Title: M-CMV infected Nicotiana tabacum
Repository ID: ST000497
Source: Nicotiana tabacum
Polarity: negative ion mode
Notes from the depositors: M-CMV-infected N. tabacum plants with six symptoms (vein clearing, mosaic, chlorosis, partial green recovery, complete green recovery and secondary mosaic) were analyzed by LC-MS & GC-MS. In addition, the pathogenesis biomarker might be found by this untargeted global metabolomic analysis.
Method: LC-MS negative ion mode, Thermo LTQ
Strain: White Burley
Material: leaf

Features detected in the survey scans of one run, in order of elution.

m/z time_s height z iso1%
491.5 303 4.2e3 - -
697.1 303 3.8e3 1 54
384.6 303 2.6e3 - -
707.4 303 2.6e3 1 45
413.1 303 2.5e3 - -
380.3 303 2.1e3 - -
474.8 303 1.8e3 - -
664.5 303 1.8e3 - -
386.2 303 1.4e3 - -
160.2 303 1.3e3 - -
646.4 303 1.2e3 - -
427.2 303 1.2e3 - -
807.4 303 1.1e3 - -
628.7 303 1.1e3 - -
642.6 303 9.9e2 - -
696.2 303 8.4e2 - -
299.2 303 3.6e3 - -
605.4 303 3.0e3 1 36
305.3 303 2.4e3 - -
223.2 303 2.3e3 - -
572.8 303 1.3e3 - -
745.6 303 1.2e3 - -
432.4 303 9.9e2 - -
855.5 303 9.6e2 - -
394.4 303 8.8e2 - -
693.2 303 7.7e2 - -
629.5 304 2.5e3 - -
573.4 304 2.0e3 1 59
663.3 304 1.6e3 - -
723.5 304 7.4e2 - -
280.4 304 2.5e3 - -
461.4 304 1.6e3 - -
941.4 304 1.6e3 - -
247.1 304 8.9e2 - -
703.3 304 8.8e2 - -
798.6 304 8.6e2 - -
771.4 304 8.3e2 - -
598.9 304 7.8e2 - -
610.5 304 7.4e2 - -
794.6 304 7.2e2 - -
483.0 305 5.4e3 - -
287.3 305 3.4e3 1 18
409.2 305 1.6e3 - -
650.8 305 1.4e3 - -
424.5 305 9.1e2 - -
712.6 305 8.6e2 - -
593.1 305 3.6e3 - -
469.5 305 3.2e3 1 28
485.4 305 2.7e3 1 35
396.3 305 2.3e3 - -
482.5 305 2.2e3 - -
370.5 305 1.4e3 - -
902.1 305 1.3e3 - -
547.5 305 1.1e3 - -
567.4 305 9.8e2 - -
419.4 305 9.8e2 - -
535.4 305 8.1e2 - -
614.5 305 7.7e2 - -
725.1 305 7.6e2 - -
651.6 306 4.6e3 1 36
697.0 306 4.2e3 - -
433.4 306 3.6e3 1 28
449.3 306 3.0e3 - -
847.5 306 1.1e3 - -
687.4 306 1.0e3 - -
787.5 306 7.5e2 - -
500.4 306 7.4e2 - -
760.9 306 7.3e2 - -
695.3 306 7.1e2 - -
335.3 306 3.5e3 - -
580.3 306 3.2e3 - -
340.4 306 1.7e3 - -
626.5 306 1.4e3 - -
545.3 307 2.5e3 1 50
144.2 307 2.0e3 - -
777.4 307 1.4e3 - -
440.5 307 7.3e2 - -
194.2 307 5.0e3 - -
667.5 307 3.3e3 - -
349.3 307 2.9e3 - -
364.6 307 2.9e3 - -
429.2 307 2.2e3 - -
594.4 307 1.4e3 - -
195.2 307 1.3e3 - -
854.1 307 1.1e3 - -
805.7 307 9.6e2 - -
188.2 307 7.4e2 - -
322.3 307 2.8e3 - -
528.7 307 1.4e3 - -
586.6 307 1.4e3 - -
625.4 307 1.4e3 - -
571.5 307 1.2e3 - -
587.6 307 1.2e3 - -
802.0 307 1.1e3 - -
575.4 307 1.1e3 - -
565.4 307 9.6e2 - -
556.4 307 8.7e2 - -
617.4 307 8.5e2 - -
757.3 307 8.3e2 - -
274.4 307 7.5e2 - -
377.3 308 3.0e3 1 40
543.4 308 2.7e3 1 42
237.2 308 2.4e3 - -
358.5 308 1.9e3 - -
324.4 308 1.5e3 - -
462.6 308 1.4e3 - -
378.3 308 1.2e3 - -
502.4 308 1.1e3 - -
949.1 308 1.0e3 - -
491.4 308 1.0e3 - -
738.8 308 9.2e2 - -
762.3 308 8.9e2 - -
383.2 308 5.5e3 - -
831.5 308 4.6e3 - -
611.4 308 2.1e3 - -
206.4 308 1.8e3 - -
497.4 308 1.6e3 - -
463.5 308 1.6e3 - -
480.4 308 1.3e3 - -
639.5 308 1.2e3 - -
715.6 308 1.1e3 - -
386.4 308 1.1e3 - -
458.5 308 8.4e2 - -
621.3 309 4.8e3 - -
619.2 309 3.4e3 - -
288.3 309 3.0e3 1 33
700.3 309 2.6e3 1 40
714.9 309 2.1e3 - -
306.4 309 2.0e3 - -
308.5 309 1.8e3 - -
451.5 309 1.5e3 - -
585.4 309 1.4e3 - -
215.3 309 1.3e3 - -
681.0 309 1.3e3 - -
615.5 309 1.0e3 - -
884.4 309 8.9e2 - -
368.4 309 7.6e2 - -
240.3 309 7.0e2 - -
342.4 309 2.9e3 - -
427.4 309 1.4e3 - -
729.5 309 8.7e2 - -
721.4 309 8.6e2 - -
230.2 309 8.0e2 - -
699.4 310 1.9e3 - -
627.3 310 1.9e3 - -
443.4 310 1.8e3 - -
487.5 310 1.5e3 - -
661.4 310 9.7e2 - -
605.5 310 9.7e2 - -
493.3 310 7.8e2 - -
552.3 310 7.3e2 - -
330.4 310 1.6e3 - -
531.3 310 1.6e3 - -
431.3 310 1.3e3 - -
751.5 310 1.0e3 - -
381.3 311 4.6e3 - -
831.2 311 4.0e3 - -
351.3 311 2.3e3 - -
363.3 311 1.6e3 - -
631.5 311 1.5e3 - -
518.5 311 1.0e3 - -
428.6 311 1.0e3 - -
421.3 311 1.0e3 - -
486.5 311 1.0e3 - -
406.4 311 9.1e2 - -
535.4 311 8.9e2 - -
268.4 311 4.1e3 - -
681.6 311 1.7e3 - -
612.6 311 1.2e3 - -
407.3 311 1.1e3 - -
453.4 311 1.1e3 - -
924.0 311 1.0e3 - -
735.3 311 1.0e3 - -
781.6 311 7.8e2 - -
921.5 312 3.5e3 1 40
923.7 312 2.0e3 - -
509.4 312 1.7e3 - -
787.9 312 1.7e3 - -
510.4 312 1.0e3 - -
570.3 312 1.0e3 - -
94.0 312 3.5e3 - -
290.3 312 3.4e3 - -
488.6 312 2.0e3 - -
474.6 312 1.6e3 - -
815.7 312 1.4e3 - -
754.7 312 1.1e3 - -
811.4 312 9.7e2 - -
504.8 312 9.6e2 - -
455.6 313 5.6e3 - -
691.4 313 4.8e3 1 33
414.1 313 4.5e3 - -
193.2 313 3.6e3 - -
695.6 313 3.2e3 1 58
241.3 313 2.9e3 - -
467.4 313 2.5e3 - -
415.3 313 2.2e3 - -
489.5 313 2.1e3 - -
727.6 313 1.7e3 1 65
394.6 313 1.4e3 - -
471.4 313 1.1e3 - -
416.4 313 1.1e3 - -
511.5 313 1.1e3 - -
578.3 313 9.9e2 - -
755.6 313 9.4e2 - -
358.3 313 8.3e2 - -
301.3 313 3.4e3 - -
395.4 313 3.4e3 - -
412.5 313 2.8e3 - -
549.3 313 2.4e3 - -
282.6 313 2.1e3 - -
666.7 313 1.6e3 - -
565.4 313 1.4e3 - -
756.9 313 1.4e3 - -
402.3 313 1.3e3 - -
350.4 313 1.1e3 - -
98.2 313 9.5e2 - -
730.7 313 9.4e2 - -
694.8 313 8.4e2 - -
753.5 313 8.3e2 - -
741.6 313 8.0e2 - -
452.6 313 7.2e2 - -
709.6 314 4.9e3 1 56
711.6 314 4.0e3 1 48
545.5 314 4.0e3 1 40
632.5 314 2.2e3 - -
393.2 314 1.9e3 - -
765.4 314 1.9e3 - -
464.5 314 1.8e3 - -
391.3 314 1.7e3 - -
372.7 314 1.5e3 - -
571.4 314 1.1e3 - -
498.5 314 9.3e2 - -
259.3 314 8.6e2 - -
651.5 314 4.4e3 - -
229.2 314 2.5e3 - -
659.4 314 2.4e3 - -
928.1 314 1.4e3 - -
573.4 314 1.1e3 - -
274.3 314 9.8e2 - -
951.8 314 8.9e2 - -
537.2 315 5.8e3 1 24
379.3 315 2.7e3 - -
684.7 315 2.0e3 - -
513.5 315 1.8e3 - -
780.3 315 1.3e3 - -
925.2 315 9.0e2 - -
831.4 315 5.9e3 - -
700.3 315 3.5e3 - -
639.3 315 1.4e3 - -
182.2 315 1.1e3 - -
469.5 315 1.1e3 - -
197.4 315 1.0e3 - -
440.6 315 7.6e2 - -
901.7 316 2.9e3 - -
813.6 316 2.0e3 - -
927.2 316 1.1e3 - -
679.3 316 1.1e3 - -
627.1 316 2.4e3 - -
439.4 316 1.3e3 - -
495.4 316 1.3e3 - -
854.8 316 2.1e3 - -
428.6 316 1.7e3 - -
340.6 316 1.7e3 - -
599.4 316 1.6e3 - -
741.6 316 1.6e3 - -
871.3 316 1.4e3 - -
380.5 316 1.4e3 - -
733.6 316 1.2e3 - -
118.2 316 1.1e3 - -
362.4 316 1.1e3 - -
212.5 316 1.0e3 - -
747.5 317 1.5e3 - -
626.3 317 9.8e2 - -
243.3 317 4.9e3 - -
509.1 317 2.9e3 - -
233.3 317 2.7e3 - -
613.6 317 2.7e3 - -
960.9 317 2.6e3 - -
465.5 317 1.5e3 - -
907.8 317 1.4e3 - -
205.2 317 1.3e3 - -
370.5 317 1.3e3 - -
848.3 317 1.1e3 - -
893.5 317 8.4e2 - -
365.3 318 4.0e3 1 38
328.3 318 2.4e3 - -
669.3 318 2.0e3 - -
361.4 318 2.0e3 - -
754.9 318 1.9e3 - -
794.5 318 1.6e3 - -
726.6 318 1.6e3 - -
658.8 318 1.4e3 - -
434.5 318 9.0e2 - -
356.3 318 2.5e3 - -
691.6 318 1.6e3 - -
392.6 318 1.4e3 - -
849.6 318 1.1e3 - -
603.7 318 8.7e2 - -
225.2 319 5.0e3 - -
671.4 319 5.0e3 1 41
675.4 319 4.9e3 - -
854.4 319 3.0e3 - -
673.5 319 2.7e3 - -
705.0 319 2.4e3 - -
949.3 319 2.1e3 - -
286.4 319 1.8e3 - -
244.3 319 1.3e3 - -
619.4 319 1.2e3 - -
497.2 319 9.8e2 - -
291.4 319 4.7e3 - -
237.4 319 1.9e3 - -
526.6 319 1.9e3 - -
148.1 319 1.8e3 - -
597.3 319 1.6e3 - -
618.2 319 1.5e3 - -
352.4 319 1.4e3 - -
382.5 319 1.2e3 - -
908.3 319 1.1e3 - -
894.4 319 9.7e2 - -
631.4 319 7.9e2 - -
398.4 320 3.4e3 - -
813.7 320 2.5e3 - -
292.5 320 2.3e3 - -
439.6 320 2.0e3 - -
525.5 320 2.0e3 - -
207.3 320 1.8e3 - -
598.3 320 1.7e3 - -
479.4 320 1.3e3 - -
585.5 320 1.3e3 - -
971.5 320 1.2e3 - -
584.7 320 1.0e3 - -
850.3 320 1.3e3 - -
539.5 321 4.9e3 1 46
620.8 321 2.3e3 - -
774.8 321 1.6e3 - -
570.3 321 1.4e3 - -
851.6 321 1.1e3 - -
583.4 321 1.1e3 - -
607.5 321 8.8e2 - -
613.5 321 5.0e3 1 39
541.5 321 4.6e3 1 39
527.5 321 3.7e3 1 46
622.3 321 1.8e3 - -
555.7 321 1.4e3 - -
676.5 321 5.4e3 - -
989.9 321 4.2e3 - -
323.3 321 4.2e3 - -
395.3 321 3.8e3 - -
648.9 321 3.4e3 - -
474.5 321 3.3e3 - -
802.4 321 3.2e3 - -
371.3 321 2.7e3 - -
713.6 321 2.4e3 - -
756.6 321 2.1e3 - -
694.7 321 1.8e3 - -
604.4 321 1.6e3 - -
666.7 321 1.6e3 - -
400.4 321 1.6e3 - -
599.5 322 2.5e3 - -
396.2 322 2.1e3 - -
771.6 322 1.8e3 - -
838.9 322 1.7e3 - -
136.1 322 1.7e3 - -
698.6 322 1.5e3 - -
693.5 322 1.1e3 - -
235.3 322 5.3e3 - -
649.3 322 4.9e3 1 33
685.6 322 4.4e3 - -
716.8 322 3.9e3 - -
825.6 322 2.8e3 - -
389.2 322 1.9e3 - -
467.3 322 1.8e3 - -
399.8 322 1.7e3 - -
499.5 322 9.7e2 - -
865.9 323 4.9e3 - -
421.3 323 4.2e3 - -
481.5 323 3.9e3 - -
796.7 323 2.3e3 - -
394.4 323 1.9e3 - -
585.3 323 1.7e3 - -
757.8 323 1.6e3 - -
100.2 323 1.4e3 - -
220.4 323 1.4e3 - -
867.4 323 5.3e3 - -
251.4 323 5.0e3 - -
106.9 323 4.9e3 - -
791.9 323 4.6e3 - -
870.3 323 4.2e3 - -
239.4 323 4.1e3 - -
722.6 323 3.2e3 - -
600.4 323 2.7e3 - -
587.6 323 2.4e3 - -
781.5 323 2.3e3 - -
838.4 323 1.9e3 - -
490.7 323 1.8e3 - -
737.6 323 1.8e3 1 60
903.6 323 1.6e3 - -
885.6 323 1.4e3 - -
683.5 324 5.3e3 - -
855.3 324 4.0e3 - -
